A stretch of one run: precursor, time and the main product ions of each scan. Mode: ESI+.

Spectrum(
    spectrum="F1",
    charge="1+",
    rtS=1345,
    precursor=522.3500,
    data={125.0081: 1, 184.0324: 75, 388.3490: 1, 433.2155: 1, 466.3238: 1, 486.2892: 1, 503.3645: 2, 504.3495: 100, 505.3303: 5}
)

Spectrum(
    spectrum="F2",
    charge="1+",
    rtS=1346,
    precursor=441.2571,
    data={179.0689: 2, 195.1365: 1, 233.1517: 1, 270.2773: 2, 288.2876: 3, 325.1784: 1, 329.1283: 12, 335.1985: 2, 339.2295: 2, 349.2139: 1, 367.1922: 1, 385.1906: 100, 423.2858: 2, 441.2626: 13}
)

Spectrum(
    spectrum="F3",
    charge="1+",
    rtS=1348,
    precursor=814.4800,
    data={183.9781: 5, 289.0953: 5, 475.2921: 2, 493.3057: 4, 549.3122: 79, 573.3105: 13, 625.3735: 2, 627.5461: 4, 628.6530: 6, 629.5541: 100, 630.2399: 3, 673.4146: 3, 681.3720: 2, 699.4228: 7, 705.4014: 2, 754.5657: 6, 778.5728: 3, 779.4947: 2, 795.6393: 3, 796.6725: 28, 797.4913: 97, 798.3405: 3}
)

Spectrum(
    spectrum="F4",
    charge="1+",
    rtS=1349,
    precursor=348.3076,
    data={114.0626: 9, 169.9177: 9, 184.0628: 13, 211.9559: 9, 222.1194: 11, 238.0613: 10, 256.2630: 16, 260.1117: 9, 291.0764: 22, 291.1140: 13, 292.0797: 76, 292.1230: 11, 308.8255: 9, 328.9617: 10, 330.3097: 11, 348.3110: 100}
)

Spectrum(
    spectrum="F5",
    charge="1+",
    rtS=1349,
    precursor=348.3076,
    data={133.0223: 9, 151.0724: 42, 152.1082: 28, 161.1439: 7, 175.1281: 7, 184.0585: 12, 213.1985: 13, 221.0664: 11, 222.2587: 13, 260.1142: 13, 277.1516: 20, 278.1528: 74, 279.2437: 8, 286.3232: 14, 291.0847: 39, 292.1197: 66, 293.1978: 10, 302.2908: 14, 306.2464: 7, 313.1943: 13, 330.2300: 100, 331.1807: 88}
)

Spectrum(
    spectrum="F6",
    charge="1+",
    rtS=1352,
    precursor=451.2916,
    data={281.1255: 1, 315.2268: 8, 345.2373: 6, 351.2033: 14, 363.2030: 1, 381.2140: 9, 385.3044: 1, 395.2570: 1, 397.3047: 2, 415.3148: 100, 421.2806: 2, 433.2795: 2, 451.2884: 50}
)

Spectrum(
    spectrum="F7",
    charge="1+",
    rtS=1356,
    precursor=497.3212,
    data={183.9384: 8, 239.1083: 27, 256.2301: 18, 270.2415: 23, 286.2164: 25, 288.2429: 42, 298.2386: 10, 313.1033: 17, 316.3060: 8, 369.1657: 24, 372.3327: 11, 381.2614: 8, 441.1776: 27, 442.2058: 100, 443.2155: 9, 452.3104: 14, 454.4097: 8, 462.1037: 13, 463.2986: 71, 479.4977: 10, 480.3361: 99, 481.3255: 65}
)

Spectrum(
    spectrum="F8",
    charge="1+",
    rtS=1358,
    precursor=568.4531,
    data={138.9505: 1, 149.0750: 1, 151.0648: 1, 167.1825: 1, 195.0749: 15, 225.0363: 1, 240.3045: 1, 281.1289: 30, 298.2871: 2, 310.1764: 2, 314.2603: 1, 340.2031: 3, 342.2707: 2, 354.1926: 1, 358.1953: 79, 512.4508: 1, 520.4628: 2, 524.4592: 2, 550.4596: 26, 551.4451: 4, 568.4590: 100}
)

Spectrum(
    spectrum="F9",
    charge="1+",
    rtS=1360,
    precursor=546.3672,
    data={177.0101: 7, 184.0108: 4, 210.2098: 2, 249.0450: 15, 277.9644: 3, 305.1751: 1, 316.2606: 2, 358.2875: 2, 403.1696: 3, 459.3080: 3, 486.2986: 3, 487.2628: 17, 489.4012: 1, 490.3708: 4, 510.3111: 6, 511.3504: 6, 527.4650: 2, 528.4413: 32, 529.3607: 100}
)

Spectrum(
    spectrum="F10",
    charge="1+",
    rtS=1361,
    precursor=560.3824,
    data={243.1299: 6, 288.2950: 7, 291.1811: 6, 299.1453: 7, 316.3445: 9, 343.2131: 13, 417.2467: 17, 419.2000: 24, 445.2740: 12, 446.4471: 8, 459.3089: 6, 489.4869: 9, 490.4139: 15, 501.2380: 34, 504.2577: 10, 514.2832: 9, 516.4107: 6, 524.4285: 7, 525.4468: 8, 542.3558: 51, 543.3522: 100, 551.2441: 7}
)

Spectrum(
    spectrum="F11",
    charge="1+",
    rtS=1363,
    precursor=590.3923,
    data={132.0388: 33, 132.9526: 2, 176.9964: 22, 291.2648: 2, 335.1823: 2, 380.1950: 6, 381.3157: 4, 392.3240: 2, 442.2522: 1, 447.2370: 5, 449.4229: 2, 485.3340: 2, 514.4125: 3, 517.3787: 2, 530.3920: 4, 534.2667: 4, 535.0790: 1, 554.4751: 2, 555.3257: 3, 560.3288: 5, 572.3920: 14, 573.3780: 100}
)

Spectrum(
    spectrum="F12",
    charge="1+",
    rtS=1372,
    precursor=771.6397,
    data={184.0447: 16, 194.9802: 6, 364.3358: 5, 408.3151: 8, 433.2810: 9, 459.3068: 8, 504.4395: 6, 586.6140: 9, 599.6566: 8, 630.6689: 16, 631.5777: 5, 673.4885: 11, 674.6274: 5, 679.4842: 6, 725.5663: 6, 728.7891: 5, 735.5750: 14, 736.5248: 8, 741.5568: 9, 753.5343: 56, 754.5237: 100, 755.5925: 8}
)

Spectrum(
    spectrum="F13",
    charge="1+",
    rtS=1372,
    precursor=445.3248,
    data={270.2148: 1, 288.2400: 2, 333.0959: 2, 345.2076: 100, 346.2117: 3, 385.2993: 1, 389.1874: 20, 409.2859: 1, 415.2946: 12, 427.2849: 20, 428.3599: 2, 429.0819: 4}
)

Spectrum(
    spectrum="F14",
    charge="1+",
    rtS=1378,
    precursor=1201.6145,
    data={133.0639: 4, 135.0794: 15, 163.0719: 5, 173.0947: 5, 209.1150: 8, 214.1174: 3, 221.0510: 4, 221.1148: 6, 233.1493: 27, 250.8790: 3, 256.7387: 3, 284.2865: 4, 325.1808: 5, 366.9710: 3, 384.6927: 3, 622.7305: 3, 708.3342: 3, 1009.0621: 3, 1201.6130: 100}
)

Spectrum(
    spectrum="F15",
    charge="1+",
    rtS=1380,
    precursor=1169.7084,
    data={518.5341: 10, 536.5678: 36, 698.6950: 40, 716.6155: 20, 860.6699: 24, 869.4028: 4, 878.7429: 9, 882.6628: 3, 919.9398: 4, 929.6650: 6, 1022.8077: 5, 1050.6930: 4, 1067.7556: 4, 1074.3800: 5, 1080.3523: 6, 1113.6401: 4, 1126.8147: 6, 1131.7015: 4, 1133.8296: 7, 1134.9381: 8, 1151.7949: 100, 1152.7153: 6}
)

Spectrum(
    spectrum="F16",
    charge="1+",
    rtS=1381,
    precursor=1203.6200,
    data={135.0793: 12, 166.0126: 6, 210.1256: 5, 292.2321: 6, 326.6849: 5, 418.5155: 5, 622.0168: 6, 809.5206: 7, 1049.2216: 5, 1198.3124: 6, 1203.6117: 100}
)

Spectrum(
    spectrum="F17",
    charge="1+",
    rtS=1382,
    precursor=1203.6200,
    data={1132.6082: 100, 1133.6710: 53}
)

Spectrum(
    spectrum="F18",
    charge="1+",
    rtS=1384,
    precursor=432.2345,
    data={143.0247: 13, 171.0635: 47, 172.0627: 38, 243.0502: 10, 281.1703: 11, 317.2281: 17, 320.8966: 23, 322.8990: 13, 341.9678: 21, 342.9732: 42, 343.9789: 100, 345.0508: 10, 358.2554: 10, 361.2411: 24, 362.1671: 14, 375.2370: 24, 376.2258: 54, 385.2841: 20, 386.3347: 22, 413.3145: 18, 414.2696: 83, 415.2245: 81}
)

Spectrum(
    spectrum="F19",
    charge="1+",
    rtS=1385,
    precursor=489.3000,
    data={95.0843: 2, 149.0435: 7, 184.0715: 4, 298.3084: 3, 315.2270: 8, 321.1236: 3, 345.2383: 3, 351.2030: 20, 353.2000: 19, 377.1826: 11, 381.2131: 9, 383.2105: 14, 389.1774: 5, 397.3063: 3, 400.9809: 16, 405.2506: 3, 415.2348: 3, 415.3141: 39, 418.9911: 11, 433.2441: 5, 451.2909: 91, 453.2885: 100}
)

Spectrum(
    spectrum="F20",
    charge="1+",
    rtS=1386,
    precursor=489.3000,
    data={377.1472: 2, 389.3367: 1, 400.9487: 25, 402.0147: 5, 415.2872: 10, 419.0991: 2, 429.3595: 3, 431.3328: 1, 432.3643: 3, 433.2172: 51, 443.2951: 3, 445.3311: 2, 446.3685: 5, 451.2911: 92, 452.3359: 2, 453.2717: 100, 454.2956: 2, 459.3404: 2, 471.2594: 20, 472.3504: 6, 480.0611: 2, 480.8234: 1}
)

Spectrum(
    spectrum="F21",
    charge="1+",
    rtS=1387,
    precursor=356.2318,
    data={90.1043: 3, 109.0674: 2, 132.0378: 4, 164.0716: 8, 177.0835: 6, 180.0567: 53, 192.0807: 33, 193.0631: 5, 226.1083: 2, 249.2236: 3, 254.1821: 3, 268.0774: 2, 282.1866: 2, 284.3177: 2, 299.1798: 7, 300.1476: 100, 310.2573: 34, 326.2532: 3, 328.2387: 17, 338.2639: 49, 339.2487: 3, 341.2164: 2}
)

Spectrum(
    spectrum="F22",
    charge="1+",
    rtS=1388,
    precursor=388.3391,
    data={95.0848: 1, 114.0905: 3, 122.0803: 14, 129.0900: 7, 132.1008: 100, 150.1113: 4, 270.2770: 2, 283.2610: 82, 284.2938: 1, 332.3135: 27, 388.3431: 77}
)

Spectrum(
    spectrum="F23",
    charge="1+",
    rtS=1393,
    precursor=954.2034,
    data={339.9548: 7, 552.1286: 1, 580.1597: 100, 580.8924: 4, 598.1309: 12, 693.5817: 1, 937.0504: 10}
)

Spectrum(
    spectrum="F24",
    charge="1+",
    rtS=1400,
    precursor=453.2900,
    data={281.1255: 6, 282.1285: 7, 283.1223: 19, 311.1980: 6, 315.2267: 35, 316.2299: 14, 345.2372: 15, 346.2403: 7, 351.2031: 11, 352.2063: 35, 353.2001: 73, 367.2601: 32, 381.2132: 6, 382.2165: 23, 383.2106: 42, 397.3037: 5, 415.3145: 76, 416.3176: 49, 417.3206: 8, 423.2778: 8, 435.2782: 4, 453.2888: 100}
)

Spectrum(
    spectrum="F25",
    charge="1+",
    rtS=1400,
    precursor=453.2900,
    data={195.0734: 10, 341.1987: 16, 351.1873: 6, 352.2033: 17, 353.1908: 41, 367.2456: 100, 369.3284: 3, 381.2042: 8, 382.2079: 34, 383.2025: 69, 384.2236: 4, 397.2413: 34, 411.1479: 5, 415.3046: 50, 416.3315: 31, 417.2919: 9, 422.2736: 3, 423.2629: 7, 434.3066: 10, 435.3228: 28, 436.3218: 5, 453.2928: 65}
)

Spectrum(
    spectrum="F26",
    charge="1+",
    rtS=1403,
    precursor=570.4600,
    data={139.0202: 5, 149.0840: 7, 150.1179: 6, 151.0525: 5, 167.0646: 6, 183.9998: 8, 195.0493: 55, 196.0547: 56, 197.0532: 22, 281.1095: 59, 282.1030: 100, 283.1167: 72, 311.2292: 9, 358.1659: 21, 359.1611: 51, 360.2010: 60, 514.3744: 18, 522.4479: 11, 526.4636: 9, 534.5926: 5, 552.3818: 44, 553.3887: 30}
)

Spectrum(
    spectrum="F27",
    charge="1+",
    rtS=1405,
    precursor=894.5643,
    data={165.0531: 31, 182.0735: 7, 184.0712: 33, 219.0990: 14, 219.1721: 37, 221.1154: 26, 267.1196: 20, 323.1814: 14, 415.1711: 60, 431.1659: 100, 433.1880: 7, 471.2326: 29, 487.2279: 68, 527.2971: 29, 543.2907: 50, 545.4567: 7, 579.2183: 61, 597.2266: 11, 599.3482: 11, 635.2764: 37, 691.3438: 29, 747.4012: 23}
)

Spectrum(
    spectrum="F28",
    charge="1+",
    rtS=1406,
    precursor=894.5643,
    data={487.3344: 1, 527.2943: 3, 543.2971: 4, 597.2131: 7, 599.3572: 3, 635.1755: 3, 653.2594: 40, 691.3779: 11, 707.9491: 2, 709.3318: 100, 710.5123: 1, 747.4249: 22, 765.3249: 86, 766.0802: 3, 803.5098: 9, 821.3657: 7, 859.5613: 6, 876.5806: 2, 877.3368: 1}
)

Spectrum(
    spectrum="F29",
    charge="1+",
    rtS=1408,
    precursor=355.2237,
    data={221.1870: 4, 239.2503: 25, 248.2534: 4, 257.2079: 4, 264.2766: 5, 265.2975: 12, 266.7299: 18, 271.1766: 5, 281.1755: 5, 283.2467: 9, 297.1408: 5, 298.0747: 4, 299.1547: 100, 309.2458: 7, 311.2681: 9, 313.1864: 5, 319.2236: 6, 327.1859: 20, 337.2381: 38, 338.2734: 7, 340.2769: 5, 355.2199: 59}
)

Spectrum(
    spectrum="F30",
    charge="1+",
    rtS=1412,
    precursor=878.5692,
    data={103.9844: 3, 184.0719: 100, 185.2213: 3, 188.0355: 3, 189.9462: 4, 190.1531: 4, 208.1908: 3, 219.1727: 7, 237.7341: 3, 306.0577: 3, 317.1901: 3, 407.1775: 5, 408.2118: 4, 415.1719: 42, 471.2336: 27, 527.2959: 35, 563.2221: 12, 580.6843: 4, 583.3582: 6, 619.2886: 7, 731.4117: 7, 736.2180: 3}
)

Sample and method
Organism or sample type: Homo sapiens
Mass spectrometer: LTQ Orbitrap Velos
Preparation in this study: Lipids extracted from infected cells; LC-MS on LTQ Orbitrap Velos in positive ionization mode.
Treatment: icSARS-CoV delta ORF6 mutant infection
Material: cells
Time: 0 h post-infection
Method: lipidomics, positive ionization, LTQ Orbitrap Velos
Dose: MOI 5
Strain: 2B4
Dataset: Lipidomics charactarization of SARS infected 2B4 cells positive ionization
Repository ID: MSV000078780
